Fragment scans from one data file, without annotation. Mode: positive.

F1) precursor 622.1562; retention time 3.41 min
vs (over 50%): 191.953
s (20 to 50%): 185.964 204.962 209.964 293.986 622.153

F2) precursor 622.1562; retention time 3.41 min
vs (over 50%): 92.030 191.954 209.964

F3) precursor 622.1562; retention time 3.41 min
vs (over 50%): 622.159
s (20 to 50%): 191.954

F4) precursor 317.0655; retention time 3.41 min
vs (over 50%): 317.065

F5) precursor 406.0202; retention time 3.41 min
vs (over 50%): 249.152 406.020
s (20 to 50%): 251.162 293.070 324.035 328.006 351.067 361.023 400.212
m (5 to 20%): 250.154 329.005 380.077 401.216 404.024

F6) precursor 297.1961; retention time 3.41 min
vs (over 50%): 297.196

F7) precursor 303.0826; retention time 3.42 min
vs (over 50%): 62.019 224.946
s (20 to 50%): 63.022 165.007 223.944 225.010 242.957
m (5 to 20%): 57.070 61.011 63.019 71.930 90.948 151.959 179.954 180.955 183.017 241.954

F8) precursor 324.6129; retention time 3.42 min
vs (over 50%): 304.099
s (20 to 50%): 303.102
m (5 to 20%): 305.099 306.119

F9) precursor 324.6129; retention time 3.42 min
vs (over 50%): 79.022 158.025 159.117 176.989 195.000 233.154 255.004
s (20 to 50%): 98.976 187.001 187.149 226.086 237.010 247.006 265.092

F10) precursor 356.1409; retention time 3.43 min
vs (over 50%): 317.134 356.141
s (20 to 50%): 274.237 322.108 329.159 344.076

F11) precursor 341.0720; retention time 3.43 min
vs (over 50%): 302.065 341.072
s (20 to 50%): 310.050
m (5 to 20%): 303.064
w (up to 5%): 284.073 294.076 311.051 331.079

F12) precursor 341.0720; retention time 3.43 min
vs (over 50%): 79.022 302.065
m (5 to 20%): 134.978 152.989 272.063
w (up to 5%): 281.070

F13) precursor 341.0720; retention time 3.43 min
vs (over 50%): 79.022 302.065
m (5 to 20%): 134.978 152.989 272.064

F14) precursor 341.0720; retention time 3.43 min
vs (over 50%): 79.022 302.065
m (5 to 20%): 134.978 152.989 272.063

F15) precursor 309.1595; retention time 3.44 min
vs (over 50%): 309.160

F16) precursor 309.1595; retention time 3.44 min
vs (over 50%): 309.159
m (5 to 20%): 101.003 121.088 130.065 136.112 170.955 184.076 188.965
w (up to 5%): 92.030 108.080 120.080 138.091 156.044 172.076 230.959 255.113

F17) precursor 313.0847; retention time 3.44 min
vs (over 50%): 313.085
s (20 to 50%): 251.162 283.081
m (5 to 20%): 284.084

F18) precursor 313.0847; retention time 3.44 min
vs (over 50%): 121.028 274.077
s (20 to 50%): 79.021
m (5 to 20%): 283.084

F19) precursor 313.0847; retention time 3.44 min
vs (over 50%): 79.022 121.028 274.077
s (20 to 50%): 92.025

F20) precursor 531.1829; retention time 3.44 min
vs (over 50%): 531.182

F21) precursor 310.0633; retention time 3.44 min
vs (over 50%): 302.065
s (20 to 50%): 310.063
m (5 to 20%): 303.063

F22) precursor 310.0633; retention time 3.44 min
vs (over 50%): 79.022
m (5 to 20%): 61.011 150.951 168.961

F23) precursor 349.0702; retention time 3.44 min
vs (over 50%): 302.065 341.072 349.070
s (20 to 50%): 310.063
m (5 to 20%): 303.064 318.049 342.071
w (up to 5%): 284.073

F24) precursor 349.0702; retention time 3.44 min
vs (over 50%): 79.022
s (20 to 50%): 310.063
m (5 to 20%): 134.978
w (up to 5%): 245.022

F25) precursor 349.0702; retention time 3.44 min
vs (over 50%): 79.022
s (20 to 50%): 310.062
m (5 to 20%): 57.071

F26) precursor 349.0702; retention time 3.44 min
vs (over 50%): 79.022 310.062
s (20 to 50%): 310.564

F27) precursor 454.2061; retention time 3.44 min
vs (over 50%): 454.206
m (5 to 20%): 92.031

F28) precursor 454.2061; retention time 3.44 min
vs (over 50%): 454.207
m (5 to 20%): 92.026
w (up to 5%): 50.467

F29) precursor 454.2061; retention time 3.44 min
vs (over 50%): 454.206
m (5 to 20%): 92.029

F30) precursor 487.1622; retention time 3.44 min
vs (over 50%): 426.175 487.162
s (20 to 50%): 431.130
m (5 to 20%): 302.065 349.070 427.180 432.133 467.129

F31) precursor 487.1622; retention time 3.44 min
vs (over 50%): 79.022

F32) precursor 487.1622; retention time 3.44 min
vs (over 50%): 79.022

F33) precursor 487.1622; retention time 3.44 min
vs (over 50%): 79.022

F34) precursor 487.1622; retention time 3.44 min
vs (over 50%): 79.022

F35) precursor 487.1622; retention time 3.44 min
vs (over 50%): 79.022

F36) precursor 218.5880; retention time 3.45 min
vs (over 50%): 176.990 200.094 217.015
s (20 to 50%): 175.984 180.984

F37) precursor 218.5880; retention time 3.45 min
vs (over 50%): 159.007
m (5 to 20%): 57.071 61.011 79.022 81.070 95.086 98.976 133.959 158.025 176.989 195.000 200.999
w (up to 5%): 116.986 137.133

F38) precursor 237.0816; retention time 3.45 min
vs (over 50%): 57.071 79.022 158.025 176.990 195.000
s (20 to 50%): 98.976 116.986 149.020 151.959 158.997 177.007 195.949 213.960
m (5 to 20%): 61.011 62.019 90.948 105.917 118.925 133.949 134.996 135.928 136.936 137.019 153.938 198.074 207.080 213.011
w (up to 5%): 55.935 72.938 128.014 165.938 218.016

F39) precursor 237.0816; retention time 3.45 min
vs (over 50%): 57.071 79.022 158.025 176.990 195.000
s (20 to 50%): 98.976 105.917 151.960 158.997 195.949 213.960
m (5 to 20%): 55.935 58.074 61.012 62.019 72.938 90.948 108.959 116.986 118.925 123.928 128.015 133.949 134.997 135.928 136.936 149.020 153.939 165.939 177.007 183.949 198.074 207.081 213.011
w (up to 5%): 167.031 218.017

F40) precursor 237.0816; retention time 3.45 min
vs (over 50%): 57.071 79.022 98.976 151.959 158.025 176.990 195.000 195.949 213.960
s (20 to 50%): 61.012 90.948 105.917 116.986 118.925 133.949 136.936 158.997
m (5 to 20%): 55.935 62.019 71.930 72.938 87.907 92.026 108.959 117.917 123.928 124.936 134.997 135.928 149.019 153.939 165.938 177.007 183.950 198.075
